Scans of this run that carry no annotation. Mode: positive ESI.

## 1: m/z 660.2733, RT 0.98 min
85.029, 25 | 97.028, 115 |
112.049, 30 | 115.037, 79 |
132.104, 44 | 152.055, 56 |
155.074, 22 | 182.116, 79 |
200.128, 129 | 201.130, 32 |
211.057, 50 | 218.141, 94 |
228.126, 82 | 229.079, 36 |
241.035, 31 | 246.133, 1000 |
247.136, 146 | 264.146, 152 |
341.146, 28 | 357.179, 20 |
360.157, 21 | 378.179, 82 |
387.754, 22 | 396.194, 37 |
481.191, 22 | 596.250, 26 |
642.229, 26 | 642.267, 25

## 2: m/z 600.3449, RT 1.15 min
88.056, 91 | 102.055, 89 |
112.050, 128 | 120.088, 117 |
141.059, 94 | 152.073, 164 |
166.086, 164 | 171.111, 226 |
187.107, 115 | 189.081, 94 |
199.116, 94 | 227.108, 89 |
230.044, 102 | 252.030, 91 |
255.180, 92 | 260.126, 85 |
296.133, 92 | 327.204, 94 |
329.181, 113 | 334.091, 85 |
345.260, 92 | 353.063, 96 |
354.125, 92 | 357.141, 87 |
382.421, 91 | 386.248, 143 |
394.073, 109 | 396.244, 104 |
423.209, 83 | 436.148, 108 |
451.200, 102 | 461.121, 85 |
467.232, 106 | 495.578, 89 |
511.015, 98 | 600.349, 1000

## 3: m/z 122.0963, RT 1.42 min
77.036, 217 | 78.038, 32 |
79.054, 440 | 80.055, 110 |
81.033, 48 | 83.059, 49 |
95.049, 238 | 96.040, 35 |
97.001, 43 | 99.948, 53 |
102.047, 37 | 103.053, 664 |
104.057, 130 | 105.044, 152 |
105.069, 1000 | 106.073, 157

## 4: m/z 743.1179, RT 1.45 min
85.024, 43 | 105.067, 174 |
107.076, 51 | 122.096, 94 |
127.074, 51 | 148.077, 86 |
201.116, 39 | 210.095, 52 |
244.094, 56 | 266.189, 52 |
270.123, 73 | 311.132, 76 |
320.984, 58 | 323.026, 50 |
336.034, 55 | 352.163, 41 |
371.129, 45 | 403.115, 40 |
438.764, 65 | 452.251, 62 |
468.155, 46 | 477.993, 41 |
508.266, 43 | 539.251, 40 |
557.605, 55 | 574.615, 55 |
579.537, 48 | 592.000, 53 |
602.208, 55 | 622.029, 1000 |
623.023, 142 | 623.176, 53 |
624.038, 44 | 643.999, 49 |
669.011, 45 | 740.253, 48

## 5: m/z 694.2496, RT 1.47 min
97.026, 228 | 115.037, 125 |
145.054, 70 | 152.056, 141 |
171.078, 54 | 171.111, 75 |
180.096, 64 | 181.095, 59 |
189.087, 66 | 201.123, 82 |
214.124, 61 | 225.124, 72 |
234.112, 202 | 244.100, 138 |
252.120, 64 | 262.105, 184 |
271.073, 114 | 280.115, 1000 |
281.116, 109 | 284.108, 64 |
298.130, 131 | 308.115, 61 |
337.166, 72 | 359.194, 106 |
368.236, 59 | 368.993, 56 |
381.181, 104 | 413.167, 54 |
416.160, 59 | 422.094, 80 |
466.099, 82 | 467.138, 69 |
483.190, 58 | 541.086, 69 |
570.988, 58 | 627.148, 59

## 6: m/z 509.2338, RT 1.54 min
86.058, 519 | 86.096, 166 |
113.066, 110 | 128.097, 160 |
129.101, 342 | 143.083, 230 |
149.028, 134 | 155.019, 128 |
171.076, 211 | 186.126, 120 |
187.111, 233 | 189.091, 168 |
190.118, 115 | 206.085, 134 |
219.039, 120 | 229.117, 203 |
240.140, 171 | 242.114, 142 |
246.893, 142 | 280.128, 155 |
285.066, 120 | 291.068, 128 |
318.129, 1000 | 319.138, 505 |
325.104, 147 | 355.161, 160 |
369.994, 126 | 376.149, 190 |
379.097, 118 | 386.005, 120 |
393.926, 134 | 404.489, 155 |
410.976, 131 | 413.102, 118 |
430.191, 126 | 430.720, 152

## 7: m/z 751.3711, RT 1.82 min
136.040, 85 | 152.052, 90 |
204.094, 90 | 226.157, 129 |
244.166, 257 | 245.166, 102 |
259.107, 85 | 265.174, 97 |
274.116, 121 | 283.143, 131 |
283.184, 95 | 295.078, 92 |
299.094, 112 | 317.017, 87 |
323.119, 97 | 358.091, 102 |
370.210, 104 | 371.165, 138 |
380.155, 333 | 400.092, 97 |
426.968, 92 | 451.192, 201 |
461.565, 85 | 469.283, 90 |
472.015, 131 | 487.293, 95 |
509.118, 109 | 521.205, 117 |
557.737, 99 | 558.066, 121 |
611.216, 121 | 629.185, 87 |
650.077, 124 | 699.200, 119 |
724.184, 95 | 751.366, 1000

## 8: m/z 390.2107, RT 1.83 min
84.046, 123 | 84.083, 286 |
86.095, 176 | 102.053, 171 |
120.010, 142 | 127.085, 1000 |
128.073, 152 | 128.084, 165 |
129.097, 142 | 130.048, 215 |
155.079, 698 | 163.069, 129 |
172.106, 186 | 181.098, 123 |
189.089, 123 | 189.135, 150 |
209.090, 126 | 211.119, 173 |
228.082, 123 | 233.148, 155 |
235.105, 126 | 255.143, 273 |
256.118, 139 | 270.167, 252 |
270.196, 144 | 279.111, 126 |
286.150, 142 | 286.983, 160 |
309.182, 165 | 312.172, 123 |
317.155, 142 | 320.086, 126 |
338.857, 129 | 351.193, 123 |
383.198, 171 | 383.239, 142

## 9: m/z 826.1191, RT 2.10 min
97.028, 73 | 120.077, 54 |
144.064, 40 | 185.093, 59 |
188.071, 379 | 202.082, 68 |
205.094, 155 | 228.099, 41 |
255.138, 48 | 280.114, 112 |
304.180, 40 | 324.101, 44 |
371.974, 49 | 387.137, 47 |
448.050, 56 | 486.898, 40 |
496.038, 52 | 510.226, 40 |
513.057, 82 | 521.109, 41 |
528.482, 44 | 543.862, 51 |
589.218, 60 | 610.633, 75 |
622.029, 1000 | 623.048, 41 |
624.038, 83 | 639.311, 44 |
643.926, 47 | 663.193, 44 |
677.273, 48 | 685.631, 46 |
725.706, 44 | 729.372, 54 |
821.377, 44 | 824.383, 56

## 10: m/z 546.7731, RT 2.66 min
84.081, 82 | 86.097, 27 |
104.051, 41 | 129.102, 165 |
141.099, 24 | 146.059, 39 |
159.092, 164 | 181.131, 26 |
183.148, 136 | 184.149, 39 |
188.070, 1000 | 189.075, 96 |
205.097, 389 | 206.098, 25 |
211.145, 121 | 212.143, 25 |
217.083, 38 | 229.157, 23 |
230.155, 26 | 286.139, 33 |
316.134, 41 | 318.178, 72 |
325.661, 69 | 345.181, 27 |
379.178, 27 | 384.176, 28 |
388.189, 31 | 410.202, 28 |
415.233, 98 | 416.240, 49 |
446.225, 65 | 458.204, 32 |
462.241, 50 | 484.234, 28 |
519.289, 27 | 529.267, 26

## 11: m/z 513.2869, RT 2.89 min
86.095, 147 | 101.073, 97 |
120.078, 163 | 127.084, 55 |
129.102, 83 | 148.060, 49 |
153.141, 45 | 171.149, 247 |
173.130, 48 | 195.109, 78 |
198.129, 78 | 199.144, 97 |
216.137, 49 | 217.134, 122 |
227.101, 46 | 245.113, 1000 |
246.113, 89 | 247.117, 46 |
261.162, 40 | 272.183, 39 |
286.153, 42 | 287.151, 49 |
306.145, 63 | 321.089, 42 |
322.112, 47 | 342.182, 103 |
343.178, 46 | 358.213, 65 |
359.209, 85 | 389.212, 42 |
453.222, 58 | 455.266, 379 |
456.263, 105 | 472.290, 126 |
473.294, 58 | 486.287, 83

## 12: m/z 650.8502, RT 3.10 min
120.079, 40 | 133.060, 41 |
136.078, 34 | 155.084, 42 |
173.129, 89 | 201.123, 293 |
213.086, 62 | 217.131, 41 |
230.113, 1000 | 231.116, 164 |
240.171, 25 | 245.125, 44 |
252.136, 54 | 255.163, 35 |
280.168, 33 | 298.178, 28 |
300.194, 222 | 301.196, 38 |
337.225, 221 | 338.224, 55 |
365.217, 233 | 366.222, 65 |
399.201, 72 | 408.188, 46 |
435.263, 49 | 463.252, 35 |
484.288, 28 | 513.292, 29 |
544.309, 27 | 560.304, 43 |
577.306, 26 | 582.353, 26 |
594.323, 129 | 595.335, 56 |
609.341, 145 | 610.342, 56

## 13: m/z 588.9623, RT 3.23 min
84.046, 41 | 86.096, 167 |
87.056, 36 | 115.087, 41 |
136.075, 292 | 147.075, 35 |
155.120, 36 | 169.098, 40 |
173.128, 1000 | 174.132, 118 |
201.125, 410 | 202.127, 67 |
227.103, 46 | 235.143, 52 |
244.129, 320 | 245.132, 81 |
255.166, 46 | 300.191, 185 |
408.184, 41 | 414.152, 36 |
459.717, 51 | 473.202, 35 |
492.749, 54 | 515.759, 63 |
529.258, 69 | 529.754, 35 |
539.249, 46 | 540.744, 50 |
541.276, 97 | 563.751, 45 |
580.270, 44

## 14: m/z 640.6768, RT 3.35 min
86.095, 96 | 118.084, 40 |
136.075, 1000 | 137.080, 174 |
147.044, 60 | 169.134, 71 |
181.096, 418 | 231.171, 56 |
247.111, 63 | 258.071, 40 |
258.114, 49 | 264.140, 73 |
275.102, 179 | 280.171, 42 |
292.128, 364 | 311.143, 52 |
421.172, 117 | 444.231, 48 |
484.245, 61 | 494.239, 43 |
518.116, 40 | 554.281, 44 |
563.948, 42 | 579.986, 52 |
580.315, 40 | 595.329, 70

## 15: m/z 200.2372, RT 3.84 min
83.974, 71 | 84.959, 67 |
91.052, 133 | 93.066, 52 |
95.047, 54 | 96.967, 87 |
96.997, 57 | 106.992, 54 |
109.058, 88 | 116.142, 482 |
117.145, 57 | 128.929, 48 |
128.985, 48 | 143.070, 57 |
148.942, 61 | 156.078, 35 |
158.968, 78 | 165.068, 60 |
174.990, 38 | 198.225, 104 |
200.239, 1000

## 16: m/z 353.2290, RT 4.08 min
82.947, 110 | 89.937, 87 |
107.089, 115 | 150.085, 82 |
161.135, 97 | 162.922, 72 |
177.047, 107 | 183.055, 79 |
186.873, 105 | 189.164, 100 |
204.939, 148 | 206.150, 92 |
222.888, 102 | 236.152, 110 |
241.158, 97 | 242.041, 113 |
248.174, 95 | 259.089, 166 |
262.859, 72 | 263.110, 90 |
265.928, 90 | 284.997, 97 |
287.201, 84 | 296.128, 146 |
297.180, 77 | 304.853, 90 |
312.208, 105 | 314.917, 90 |
318.196, 100 | 325.114, 125 |
334.183, 97 | 335.213, 84 |
336.236, 100 | 337.210, 74 |
351.178, 77 | 353.229, 1000

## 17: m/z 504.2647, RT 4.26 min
102.056, 49 | 128.952, 61 |
132.099, 69 | 186.910, 51 |
188.141, 63 | 268.039, 48 |
268.774, 58 | 272.851, 53 |
288.075, 44 | 309.209, 47 |
323.840, 45 | 328.993, 37 |
332.954, 53 | 334.908, 38 |
359.152, 47 | 361.118, 53 |
365.676, 39 | 378.002, 25 |
395.856, 39 | 413.002, 47 |
436.861, 59 | 439.148, 44 |
450.225, 57 | 451.237, 45 |
458.259, 81 | 486.272, 96 |
487.255, 72 | 488.263, 75 |
504.265, 1000

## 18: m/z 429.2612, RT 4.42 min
84.082, 103 | 121.065, 95 |
190.886, 77 | 246.287, 79 |
250.938, 90 | 254.119, 51 |
266.891, 82 | 270.970, 90 |
299.090, 156 | 313.197, 82 |
324.859, 74 | 335.030, 87 |
341.891, 69 | 345.123, 133 |
350.106, 97 | 368.068, 169 |
372.978, 108 | 390.844, 97 |
391.054, 115 | 401.178, 108 |
427.250, 51 | 429.264, 1000

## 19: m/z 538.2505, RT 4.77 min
160.853, 47 | 164.932, 49 |
232.928, 55 | 266.917, 45 |
296.903, 58 | 326.074, 45 |
354.812, 49 | 373.745, 45 |
377.771, 34 | 392.160, 47 |
431.008, 41 | 452.205, 35 |
502.226, 171 | 503.232, 94 |
520.235, 85 | 521.248, 92 |
521.386, 79 | 522.224, 43 |
538.255, 1000

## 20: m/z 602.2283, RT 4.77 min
133.973, 98 | 158.966, 93 |
177.091, 81 | 226.955, 65 |
262.929, 69 | 267.002, 69 |
303.153, 75 | 316.908, 57 |
337.116, 57 | 356.262, 67 |
356.879, 61 | 357.214, 91 |
394.850, 65 | 396.208, 63 |
396.839, 51 | 397.929, 55 |
455.978, 67 | 488.156, 55 |
500.914, 73 | 520.186, 67 |
521.281, 94 | 525.187, 93 |
531.793, 71 | 537.186, 75 |
539.248, 69 | 541.195, 55 |
541.425, 69 | 544.262, 1000 |
545.221, 71 | 545.280, 171 |
546.240, 47 | 546.277, 81 |
547.277, 49 | 560.250, 47 |
570.233, 65 | 596.279, 61

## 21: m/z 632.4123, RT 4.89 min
245.152, 26 | 319.246, 25 |
337.254, 50 | 355.263, 1000 |
356.268, 308 | 357.266, 38 |
373.272, 173 | 374.274, 59 |
410.255, 30 | 428.272, 23 |
429.229, 26 | 431.276, 156 |
432.279, 29 | 447.241, 134 |
448.246, 51 | 465.255, 225 |
466.256, 73 | 467.259, 23 |
483.262, 49

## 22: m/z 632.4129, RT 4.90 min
213.162, 34 | 319.238, 25 |
337.251, 34 | 355.262, 1000 |
356.267, 273 | 357.269, 67 |
373.276, 235 | 374.274, 60 |
410.264, 22 | 419.760, 27 |
428.768, 35 | 429.228, 35 |
429.257, 26 | 431.278, 310 |
432.279, 80 | 447.243, 131 |
448.249, 35 | 465.251, 288 |
466.254, 43 | 467.257, 23 |
483.261, 102

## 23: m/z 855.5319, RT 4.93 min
136.073, 51 | 217.131, 51 |
227.103, 52 | 296.190, 49 |
341.160, 46 | 355.256, 64 |
356.269, 77 | 390.977, 66 |
431.277, 196 | 433.220, 59 |
435.255, 55 | 447.246, 326 |
447.450, 76 | 448.216, 51 |
448.248, 134 | 449.746, 52 |
453.280, 57 | 454.262, 61 |
465.251, 707 | 466.205, 54 |
466.255, 156 | 471.274, 77 |
483.267, 262 | 484.270, 105 |
532.304, 50 | 548.752, 77 |
559.327, 64 | 578.263, 52 |
583.306, 50 | 609.338, 74 |
673.228, 55 | 705.312, 80 |
753.177, 52 | 759.354, 61 |
799.669, 80 | 855.528, 1000

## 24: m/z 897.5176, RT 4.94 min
80.947, 42 | 86.098, 32 |
136.075, 56 | 167.080, 35 |
174.134, 49 | 185.122, 32 |
196.141, 34 | 213.165, 35 |
258.162, 42 | 279.172, 32 |
340.155, 46 | 355.271, 87 |
410.233, 36 | 431.277, 180 |
432.280, 44 | 453.261, 230 |
454.255, 71 | 458.247, 31 |
465.249, 66 | 466.150, 34 |
488.235, 35 | 489.014, 41 |
489.237, 1000 | 490.239, 349 |
491.233, 396 | 492.236, 116 |
541.259, 33 | 551.245, 31 |
582.999, 57 | 674.285, 36 |
726.282, 30 | 823.280, 34 |
855.558, 34 | 856.536, 65 |
862.551, 44 | 877.513, 39

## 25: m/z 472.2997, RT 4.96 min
95.087, 88 | 98.018, 116 |
135.080, 64 | 145.102, 76 |
197.122, 72 | 200.986, 66 |
241.190, 86 | 245.158, 72 |
249.177, 84 | 250.175, 80 |
278.150, 88 | 301.220, 106 |
306.163, 88 | 308.962, 54 |
309.104, 72 | 314.869, 80 |
323.149, 74 | 325.169, 68 |
337.253, 84 | 355.266, 423 |
356.273, 92 | 373.275, 54 |
384.984, 92 | 429.239, 96 |
431.279, 1000 | 432.274, 277 |
433.281, 80 | 437.249, 62 |
447.245, 144 | 449.277, 166 |
452.320, 68 | 453.269, 88 |
454.295, 164 | 455.292, 60 |
465.236, 150 | 472.301, 748

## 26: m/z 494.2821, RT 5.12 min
90.976, 134 | 91.057, 156 |
120.989, 129 | 148.076, 123 |
177.049, 121 | 192.868, 145 |
247.936, 70 | 256.899, 145 |
270.069, 126 | 282.092, 126 |
288.925, 99 | 290.863, 78 |
305.876, 137 | 307.161, 80 |
323.060, 96 | 325.989, 64 |
340.979, 59 | 344.928, 70 |
364.280, 102 | 366.891, 67 |
367.830, 134 | 374.075, 107 |
375.804, 86 | 379.189, 89 |
380.978, 96 | 384.356, 86 |
400.174, 70 | 402.974, 75 |
403.203, 78 | 407.800, 64 |
413.182, 70 | 447.263, 188 |
465.256, 59 | 488.037, 86 |
491.804, 110 | 494.285, 1000

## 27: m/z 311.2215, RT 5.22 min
111.078, 99 | 133.989, 80 |
151.110, 72 | 179.069, 68 |
208.865, 88 | 209.119, 82 |
210.926, 129 | 213.092, 74 |
217.084, 103 | 245.903, 88 |
255.897, 115 | 258.862, 53 |
266.108, 62 | 268.888, 53 |
286.104, 105 | 289.992, 68 |
306.023, 68 | 306.936, 51 |
311.222, 1000

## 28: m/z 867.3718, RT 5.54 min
84.042, 24 | 169.139, 22 |
338.141, 28 | 437.195, 46 |
453.168, 1000 | 454.168, 229 |
455.171, 186 | 455.239, 25 |
456.175, 34 | 551.349, 27 |
584.850, 23 | 615.764, 29 |
696.812, 24

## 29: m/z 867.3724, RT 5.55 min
86.095, 35 | 90.979, 59 |
102.054, 30 | 129.102, 75 |
140.069, 28 | 141.101, 33 |
158.961, 37 | 198.928, 34 |
201.127, 32 | 245.158, 29 |
254.115, 29 | 294.934, 38 |
314.166, 32 | 330.822, 32 |
349.217, 32 | 386.857, 28 |
409.262, 36 | 437.194, 70 |
444.905, 44 | 453.110, 31 |
453.168, 1000 | 454.170, 299 |
455.170, 199 | 465.744, 42 |
514.221, 32 | 522.780, 37 |
535.318, 33 | 602.826, 32 |
611.208, 45 | 636.688, 33 |
638.156, 38 | 666.060, 30 |
673.409, 39 | 723.456, 32 |
729.239, 33 | 753.393, 31

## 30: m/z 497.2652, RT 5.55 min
83.010, 55 | 83.060, 269 |
84.062, 75 | 90.977, 58 |
119.074, 68 | 128.948, 111 |
134.951, 55 | 143.003, 63 |
161.052, 55 | 185.009, 58 |
222.978, 78 | 234.053, 95 |
237.073, 82 | 246.073, 49 |
279.099, 53 | 282.890, 73 |
310.917, 55 | 322.858, 55 |
328.253, 68 | 335.218, 73 |
375.895, 78 | 383.287, 78 |
388.874, 104 | 427.016, 211 |
431.320, 78 | 434.879, 78 |
437.192, 1000 | 438.196, 412 |
439.218, 49 | 445.000, 70 |
453.151, 61 | 453.245, 66 |
454.144, 46 | 471.176, 65 |
477.303, 58 | 490.177, 83

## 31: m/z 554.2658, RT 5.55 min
81.073, 96 | 90.975, 91 |
128.954, 82 | 130.969, 65 |
135.001, 58 | 140.070, 1000 |
226.947, 177 | 238.963, 114 |
277.000, 75 | 277.090, 65 |
285.005, 130 | 296.884, 105 |
338.235, 58 | 343.181, 63 |
344.927, 79 | 355.867, 70 |
359.207, 82 | 372.924, 86 |
376.999, 56 | 385.869, 98 |
388.946, 61 | 399.874, 91 |
401.191, 121 | 412.826, 77 |
437.193, 193 | 438.200, 75 |
448.761, 49 | 451.029, 58 |
453.257, 65 | 458.889, 86 |
491.108, 65 | 505.358, 77 |
537.125, 51

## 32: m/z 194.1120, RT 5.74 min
95.087, 62 | 99.091, 83 |
107.048, 675 | 108.052, 79 |
116.976, 89 | 123.081, 96 |
135.044, 1000 | 150.080, 52 |
175.088, 45

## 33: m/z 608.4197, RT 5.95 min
135.118, 24 | 149.132, 40 |
175.146, 29 | 195.134, 34 |
215.178, 26 | 243.172, 25 |
243.214, 34 | 261.183, 25 |
321.258, 22 | 339.269, 50 |
357.279, 1000 | 358.283, 202 |
359.283, 46 | 394.259, 43 |
403.263, 30 | 412.276, 38 |
421.283, 21 | 431.244, 138 |
432.254, 33 | 449.258, 177 |
450.259, 68 | 467.269, 168 |
468.271, 47

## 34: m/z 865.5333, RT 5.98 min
80.947, 70 | 82.944, 29 |
102.052, 33 | 184.071, 54 |
195.129, 32 | 326.183, 48 |
336.931, 25 | 337.264, 25 |
357.286, 47 | 362.862, 42 |
367.015, 27 | 413.279, 27 |
437.261, 152 | 449.264, 29 |
450.236, 26 | 451.266, 28 |
452.252, 28 | 455.281, 26 |
467.263, 32 | 468.276, 27 |
471.246, 29 | 473.242, 1000 |
474.247, 263 | 475.238, 369 |
476.241, 48 | 477.251, 28 |
478.311, 31 | 491.430, 36 |
531.212, 28 | 561.205, 29 |
784.344, 25 | 824.527, 29 |
825.557, 29 | 826.533, 25 |
843.691, 42 | 859.008, 29

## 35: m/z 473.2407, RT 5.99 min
80.946, 1000 | 82.944, 331 |
121.103, 129 | 140.071, 129 |
187.111, 87 | 189.017, 73 |
194.955, 69 | 206.913, 58 |
252.046, 85 | 291.199, 54 |
308.199, 75 | 324.318, 69 |
337.254, 67 | 363.175, 50 |
395.230, 212 | 398.053, 85 |
410.967, 46 | 414.236, 48 |
415.283, 994 | 416.280, 328 |
419.054, 79 | 430.236, 71 |
431.247, 422 | 433.297, 139 |
435.257, 79 | 437.265, 459 |
437.347, 94 | 438.277, 185 |
449.256, 241 | 450.263, 79 |
453.260, 64 | 467.257, 181 |
471.239, 54 | 473.240, 116

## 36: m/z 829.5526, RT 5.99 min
136.042, 26 | 143.113, 25 |
163.070, 29 | 184.074, 167 |
185.074, 22 | 203.069, 21 |
212.118, 22 | 221.155, 26 |
413.280, 28 | 415.278, 59 |
437.195, 135 | 437.266, 1000 |
438.196, 42 | 438.266, 308 |
439.268, 56 | 449.272, 30 |
457.330, 28 | 573.246, 21 |
609.892, 27 | 620.179, 25 |
627.410, 21 | 688.778, 28 |
793.273, 25 | 807.570, 22

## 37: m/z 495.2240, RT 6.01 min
90.979, 137 | 142.999, 112 |
161.136, 79 | 221.114, 79 |
222.878, 107 | 238.109, 112 |
262.184, 87 | 301.082, 98 |
336.965, 123 | 356.423, 120 |
357.282, 96 | 359.132, 156 |
375.216, 109 | 413.203, 101 |
413.237, 74 | 414.257, 90 |
416.192, 60 | 419.259, 137 |
426.218, 76 | 431.195, 55 |
431.245, 164 | 431.719, 123 |
432.243, 117 | 437.188, 128 |
437.263, 1000 | 438.269, 514 |
440.256, 90 | 449.273, 57 |
453.249, 68 | 455.286, 175 |
457.389, 90 | 468.282, 79 |
471.747, 82 | 495.223, 90

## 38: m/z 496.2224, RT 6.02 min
90.976, 148 | 136.078, 70 |
161.099, 64 | 198.993, 70 |
249.976, 74 | 291.953, 52 |
292.911, 91 | 339.269, 83 |
357.274, 101 | 399.025, 74 |
407.168, 60 | 411.220, 82 |
413.235, 41 | 429.221, 95 |
437.267, 1000 | 438.266, 229 |
439.271, 74 | 455.285, 82 |
467.280, 95 | 493.226, 117

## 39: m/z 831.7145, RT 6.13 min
86.094, 62 | 104.108, 87 |
125.001, 143 | 140.074, 114 |
158.962, 108 | 184.045, 72 |
184.071, 1000 | 186.079, 75 |
186.912, 89 | 236.930, 62 |
273.144, 85 | 321.213, 68 |
336.927, 83 | 348.191, 75 |
352.913, 79 | 370.901, 66 |
392.863, 68 | 396.888, 70 |
434.247, 101 | 438.276, 79 |
440.868, 64 | 480.750, 68 |
496.291, 66 | 505.262, 75 |
538.777, 85 | 580.254, 70 |
607.153, 81 | 620.976, 70 |
624.985, 75 | 629.903, 70 |
654.605, 79 | 662.667, 89 |
680.855, 81 | 711.337, 77 |
730.390, 77 | 774.472, 70

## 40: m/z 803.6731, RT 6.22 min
90.978, 61 | 134.911, 44 |
164.931, 32 | 184.073, 1000 |
185.076, 44 | 185.117, 39 |
200.954, 172 | 205.090, 53 |
218.921, 61 | 226.957, 84 |
270.888, 53 | 297.886, 62 |
330.916, 45 | 333.895, 72 |
362.869, 39 | 373.174, 45 |
389.828, 50 | 391.917, 41 |
392.970, 75 | 396.900, 47 |
402.853, 55 | 404.953, 53 |
430.163, 43 | 462.192, 32 |
474.787, 28 | 506.184, 26 |
519.327, 37 | 530.857, 48 |
554.200, 47 | 640.754, 39 |
679.015, 49 | 718.135, 44 |
739.440, 32 | 747.848, 59 |
763.182, 36 | 767.033, 33

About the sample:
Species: Cutibacterium acnes
Instrument: maXis
Study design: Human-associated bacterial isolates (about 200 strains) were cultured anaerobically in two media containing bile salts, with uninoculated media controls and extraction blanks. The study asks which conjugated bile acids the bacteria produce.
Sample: time: 72 h anaerobic incubation; extract: methanol; material: bacterial culture; method: polar C18 reverse phase, positive ESI, maXis Q-ToF; medium: fecal culture medium with bile salts; strain: Propionibacterium acnes HL053PA1
Study: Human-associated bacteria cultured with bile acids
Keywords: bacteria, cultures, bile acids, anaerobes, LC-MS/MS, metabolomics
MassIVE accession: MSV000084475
